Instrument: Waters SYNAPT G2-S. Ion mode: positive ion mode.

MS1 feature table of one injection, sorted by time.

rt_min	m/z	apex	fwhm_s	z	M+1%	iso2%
12.16	524.3675	4.0e3	48	-	-	-
12.16	213.9697	3.2e3	30	-	-	-
12.16	308.0903	3.0e3	34	-	-	-
12.16	226.9855	2.9e3	30	-	-	-
12.22	648.3711	1.5e4	25	-	-	-
12.22	459.3427	1.4e4	21	-	-	-
12.22	285.2206	1.2e4	26	-	-	-
12.22	575.3552	1.1e4	21	-	-	-
12.22	327.2307	1.1e4	21	-	-	-
12.22	483.2981	4.9e3	34	-	-	-
12.31	277.2155	9.3e3	18	-	-	-
12.31	573.2357	9.1e3	18	-	-	-
12.31	257.2256	4.6e3	48	-	-	-
12.31	340.1614	4.1e3	44	-	-	-
12.31	329.2474	4.0e3	85	-	-	-
12.31	139.9882	2.7e3	55	-	-	-
12.37	458.2350	1.5e4	26	-	-	-
12.37	191.1793	1.2e4	26	-	-	-
12.46	203.1792	1.3e4	26	-	-	-
12.58	548.2942	1.4e4	44	1	55	-
12.66	461.2842	1.4e4	21	-	-	-
12.66	387.2866	1.2e4	21	-	-	-
12.66	461.2534	2.2e3	30	-	-	-
12.73	240.0985	9.1e3	30	-	-	-
12.73	166.0627	7.0e3	21	-	-	-
12.81	534.3522	7.9e3	23	-	-	-
12.87	258.1096	1.0e4	43	-	-	-
12.96	265.2522	9.9e3	21	-	-	-
12.96	155.0105	5.9e3	16	-	-	-
12.96	465.2378	4.3e3	16	-	-	-
13.02	550.3109	1.3e4	16	-	-	-
13.02	523.2944	7.8e3	44	-	-	-
13.02	398.2689	3.5e3	21	-	-	-
13.02	263.2362	3.1e3	25	-	-	-
13.08	502.3247	1.4e4	16	-	-	-
13.08	463.2682	1.4e4	25	-	-	-
13.08	279.2311	1.2e4	21	-	-	-
13.08	481.2788	9.0e3	34	-	-	-
13.08	285.2205	8.7e3	34	-	-	-
13.08	608.3884	6.1e3	25	-	-	-
